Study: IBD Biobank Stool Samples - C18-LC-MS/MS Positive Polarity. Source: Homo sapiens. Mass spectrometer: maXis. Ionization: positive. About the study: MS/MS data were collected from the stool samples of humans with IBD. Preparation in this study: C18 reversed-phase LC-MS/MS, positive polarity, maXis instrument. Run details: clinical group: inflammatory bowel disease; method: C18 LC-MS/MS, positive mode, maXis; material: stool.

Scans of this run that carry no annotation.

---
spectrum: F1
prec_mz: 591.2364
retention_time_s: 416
MZ: [102.047, 124.055, 131.040, 133.060, 134.064, 144.049, 146.064, 155.067, 166.054, 174.039, 177.076, 188.062, 190.084, 210.073, 232.082, 299.075, 343.097, 344.104]
intensity: [512, 657, 167, 929, 112, 414, 253, 218, 270, 121, 999, 195, 113, 199, 121, 163, 538, 279]

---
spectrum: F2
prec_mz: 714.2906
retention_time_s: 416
MZ: [102.046, 111.052, 117.067, 124.056, 131.040, 133.059, 134.062, 144.048, 146.064, 155.070, 157.058, 166.057, 168.073, 175.061, 177.077, 178.082, 188.066, 221.093]
intensity: [366, 83, 106, 446, 121, 999, 79, 164, 387, 108, 95, 288, 107, 131, 786, 94, 140, 171]

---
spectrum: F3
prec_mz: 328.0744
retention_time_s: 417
MZ: [149.110, 194.075, 201.051, 202.054, 208.057, 209.064, 215.060, 217.064, 231.066, 238.061, 239.068, 245.067, 268.063, 269.062, 280.061, 285.095, 298.070, 299.077]
intensity: [90, 90, 166, 108, 214, 237, 161, 223, 105, 699, 112, 329, 999, 154, 168, 98, 723, 139]

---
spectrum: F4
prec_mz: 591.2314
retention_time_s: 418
MZ: [102.046, 124.055, 131.046, 133.058, 134.064, 137.035, 144.047, 146.064, 152.029, 155.066, 166.055, 177.076, 178.078, 188.064, 221.092, 343.095, 344.097, 481.167]
intensity: [587, 462, 118, 999, 100, 93, 223, 424, 94, 190, 127, 492, 113, 111, 231, 399, 132, 87]

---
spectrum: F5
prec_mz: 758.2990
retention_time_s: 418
MZ: [102.047, 117.066, 124.056, 133.058, 137.035, 144.048, 146.064, 155.067, 166.055, 168.074, 177.075, 178.079, 188.064, 190.080, 210.072, 219.073, 221.091, 232.081]
intensity: [432, 112, 396, 999, 99, 278, 353, 246, 232, 169, 480, 95, 125, 115, 144, 95, 273, 97]

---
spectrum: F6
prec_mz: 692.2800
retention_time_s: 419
MZ: [102.048, 117.068, 124.056, 131.042, 133.060, 144.049, 146.065, 155.069, 157.056, 166.057, 168.074, 175.063, 177.077, 188.065, 190.084, 199.081, 221.094, 393.130]
intensity: [350, 107, 535, 87, 999, 270, 274, 193, 75, 247, 145, 141, 520, 168, 142, 80, 155, 78]

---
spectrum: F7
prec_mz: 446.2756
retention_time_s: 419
MZ: [131.061, 133.058, 147.090, 149.101, 161.042, 161.104, 166.054, 174.997, 175.118, 184.083, 211.110, 213.129, 225.121, 239.123, 293.141, 344.097, 357.214, 446.277]
intensity: [85, 161, 75, 71, 60, 98, 71, 62, 81, 75, 75, 87, 61, 71, 70, 70, 103, 999]

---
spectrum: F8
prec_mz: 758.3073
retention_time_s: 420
MZ: [102.047, 117.066, 124.056, 133.060, 134.067, 137.038, 144.048, 146.064, 155.067, 159.070, 166.057, 168.073, 175.059, 177.077, 188.067, 190.083, 210.073, 221.096]
intensity: [440, 111, 503, 999, 109, 101, 301, 325, 166, 123, 326, 181, 121, 598, 186, 151, 151, 191]

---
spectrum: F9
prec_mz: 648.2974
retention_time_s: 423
MZ: [102.053, 115.059, 124.063, 133.067, 144.056, 146.072, 155.076, 159.076, 166.067, 168.083, 174.047, 175.071, 177.086, 188.076, 196.060, 210.085, 221.106, 283.131]
intensity: [759, 117, 611, 999, 233, 417, 175, 111, 177, 95, 88, 85, 634, 150, 91, 100, 101, 90]

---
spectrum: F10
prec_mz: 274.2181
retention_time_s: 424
MZ: [93.044, 99.968, 106.066, 124.967, 128.061, 163.995, 169.065, 183.050, 206.968, 210.179, 212.091, 221.088, 222.100, 230.195, 253.137, 256.210, 259.108, 274.218]
intensity: [42, 58, 73, 37, 38, 43, 38, 38, 38, 44, 47, 42, 43, 68, 38, 168, 43, 999]

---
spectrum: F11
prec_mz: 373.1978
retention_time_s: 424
MZ: [119.061, 135.087, 145.071, 147.086, 157.068, 159.084, 171.083, 185.095, 187.110, 199.109, 211.106, 213.120, 227.134, 245.103, 247.120, 254.153, 355.191, 356.193]
intensity: [137, 161, 233, 172, 136, 292, 168, 136, 128, 199, 133, 271, 154, 206, 175, 213, 999, 209]

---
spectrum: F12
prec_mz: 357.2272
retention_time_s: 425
MZ: [105.055, 107.070, 119.068, 121.083, 131.067, 133.081, 135.098, 145.080, 147.095, 149.111, 159.093, 161.108, 163.125, 175.122, 195.111, 201.134, 215.150, 357.226]
intensity: [306, 466, 521, 392, 308, 643, 388, 358, 715, 408, 449, 341, 284, 320, 290, 374, 428, 999]

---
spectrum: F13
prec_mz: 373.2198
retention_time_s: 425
MZ: [145.080, 147.095, 157.078, 159.093, 161.107, 169.076, 173.107, 185.106, 199.118, 213.132, 215.146, 227.147, 239.144, 245.119, 254.166, 273.143, 355.212, 356.214]
intensity: [287, 191, 193, 279, 146, 125, 209, 222, 178, 328, 132, 174, 281, 142, 141, 143, 999, 260]

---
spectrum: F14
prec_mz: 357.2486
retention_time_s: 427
MZ: [105.061, 107.076, 109.092, 119.076, 121.091, 133.090, 135.105, 147.105, 149.119, 159.103, 161.119, 175.132, 187.133, 189.147, 201.146, 215.160, 247.146, 357.248]
intensity: [571, 643, 452, 509, 469, 833, 752, 723, 490, 444, 620, 336, 322, 362, 439, 750, 370, 999]

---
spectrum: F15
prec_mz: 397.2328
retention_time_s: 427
MZ: [109.091, 121.089, 135.103, 147.108, 149.119, 173.114, 175.105, 189.149, 196.122, 201.149, 215.160, 243.187, 249.167, 261.087, 263.174, 357.250, 358.258, 397.237]
intensity: [105, 99, 166, 163, 186, 139, 104, 107, 100, 102, 106, 109, 116, 106, 97, 376, 149, 999]

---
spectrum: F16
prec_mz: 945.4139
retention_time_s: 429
MZ: [135.104, 175.130, 195.120, 203.158, 207.116, 221.131, 243.185, 247.146, 275.174, 311.244, 321.226, 339.233, 340.241, 357.243, 358.246, 359.248, 375.251, 376.254]
intensity: [13, 18, 29, 13, 14, 13, 20, 17, 18, 18, 21, 125, 25, 999, 265, 34, 95, 16]

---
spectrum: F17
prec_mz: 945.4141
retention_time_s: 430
MZ: [163.131, 175.131, 195.120, 203.161, 221.128, 229.173, 243.187, 261.158, 321.224, 322.232, 339.235, 340.240, 357.245, 358.248, 359.247, 375.251, 376.257, 767.515]
intensity: [18, 18, 26, 18, 19, 34, 31, 16, 23, 18, 113, 31, 999, 281, 46, 105, 19, 16]

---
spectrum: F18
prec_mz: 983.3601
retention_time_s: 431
MZ: [102.058, 155.051, 188.086, 219.137, 357.247, 397.233, 413.206, 416.279, 454.295, 472.262, 473.310, 508.276, 511.152, 512.162, 529.164, 885.403, 886.403, 887.401]
intensity: [156, 168, 161, 171, 177, 460, 174, 196, 164, 161, 207, 239, 482, 217, 651, 999, 330, 360]

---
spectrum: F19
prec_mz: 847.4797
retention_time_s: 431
MZ: [111.066, 133.074, 135.118, 146.080, 149.120, 177.099, 188.084, 215.162, 217.175, 221.134, 243.195, 247.161, 321.236, 339.243, 340.243, 357.253, 358.256, 591.275]
intensity: [49, 128, 53, 44, 69, 49, 69, 67, 45, 53, 53, 75, 45, 104, 49, 999, 353, 43]

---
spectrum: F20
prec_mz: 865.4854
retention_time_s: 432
MZ: [135.106, 161.121, 175.136, 177.102, 193.107, 195.126, 201.145, 215.161, 321.232, 339.244, 340.248, 355.238, 357.253, 358.256, 359.257, 375.264, 376.271, 397.244]
intensity: [22, 21, 38, 28, 20, 29, 25, 48, 25, 107, 49, 22, 999, 275, 54, 38, 30, 40]

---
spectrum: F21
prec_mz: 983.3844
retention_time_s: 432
MZ: [129.044, 155.060, 177.097, 357.252, 358.262, 397.240, 398.247, 416.282, 508.310, 511.165, 512.162, 529.178, 530.187, 547.181, 787.478, 885.424, 886.430, 887.435]
intensity: [213, 239, 174, 260, 242, 360, 213, 240, 180, 277, 190, 513, 330, 341, 213, 999, 793, 164]

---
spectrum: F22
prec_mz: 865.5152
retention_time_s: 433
MZ: [149.125, 175.142, 181.115, 189.154, 195.130, 215.169, 221.145, 243.199, 247.162, 275.187, 321.245, 339.254, 340.259, 357.265, 358.268, 359.273, 375.274, 397.254]
intensity: [34, 24, 22, 24, 25, 59, 32, 20, 23, 33, 39, 144, 39, 999, 276, 36, 45, 22]

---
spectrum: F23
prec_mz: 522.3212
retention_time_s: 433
MZ: [130.044, 148.054, 159.110, 175.140, 185.121, 201.158, 211.144, 225.158, 229.183, 230.092, 243.166, 264.126, 297.208, 321.245, 339.255, 340.253, 486.302, 487.306]
intensity: [333, 999, 139, 139, 191, 137, 189, 132, 167, 178, 137, 129, 196, 387, 584, 143, 679, 390]

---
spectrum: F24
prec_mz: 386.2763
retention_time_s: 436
MZ: [91.055, 95.082, 96.086, 97.097, 109.097, 110.100, 123.113, 144.096, 145.045, 145.099, 165.157, 166.161, 183.168, 184.171, 189.157, 309.194, 327.206, 386.276]
intensity: [27, 401, 34, 31, 486, 44, 134, 188, 28, 43, 344, 34, 356, 51, 30, 19, 84, 999]

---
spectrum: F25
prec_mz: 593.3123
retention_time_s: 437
MZ: [124.073, 133.080, 144.073, 166.081, 180.095, 181.097, 182.097, 303.159, 304.163, 343.153, 344.158, 345.163, 468.231, 469.239, 493.169, 511.178, 529.194, 530.193]
intensity: [99, 49, 59, 41, 999, 94, 34, 534, 106, 187, 135, 35, 83, 35, 36, 39, 55, 39]

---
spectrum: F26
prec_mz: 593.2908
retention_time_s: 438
MZ: [102.062, 124.066, 133.075, 164.056, 166.070, 177.096, 180.089, 181.091, 303.147, 304.151, 343.141, 344.147, 468.213, 469.218, 493.152, 511.167, 529.179, 530.172]
intensity: [28, 95, 69, 28, 26, 21, 999, 125, 471, 100, 177, 105, 88, 31, 22, 41, 21, 21]

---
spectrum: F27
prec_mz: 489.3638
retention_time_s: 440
MZ: [103.057, 109.089, 114.081, 131.106, 149.117, 162.100, 163.129, 165.079, 173.120, 177.119, 180.089, 195.122, 201.155, 357.252, 360.275, 411.162, 428.166, 489.365]
intensity: [49, 82, 346, 203, 67, 339, 105, 59, 50, 85, 54, 99, 46, 92, 55, 68, 54, 999]

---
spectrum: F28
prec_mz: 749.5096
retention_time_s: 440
MZ: [133.077, 144.063, 147.104, 149.121, 175.131, 177.098, 181.107, 195.120, 201.146, 215.161, 221.138, 243.190, 247.146, 275.177, 339.239, 340.241, 357.249, 358.249]
intensity: [101, 68, 71, 46, 68, 52, 67, 78, 65, 110, 46, 45, 74, 73, 93, 60, 999, 309]

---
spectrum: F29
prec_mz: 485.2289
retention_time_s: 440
MZ: [103.029, 109.060, 114.085, 133.078, 162.099, 163.102, 212.078, 263.140, 320.086, 324.137, 342.144, 411.165, 413.275, 426.162, 427.154, 466.245, 467.276, 469.294]
intensity: [83, 37, 32, 41, 999, 106, 35, 39, 33, 42, 49, 44, 45, 138, 52, 30, 33, 37]

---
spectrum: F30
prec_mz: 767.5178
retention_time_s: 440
MZ: [102.058, 133.075, 149.118, 161.118, 175.136, 181.105, 189.145, 195.123, 201.147, 216.161, 221.134, 229.177, 257.202, 321.231, 339.238, 357.249, 358.250, 359.259]
intensity: [53, 72, 46, 109, 70, 46, 94, 80, 71, 45, 54, 51, 50, 47, 72, 999, 319, 66]
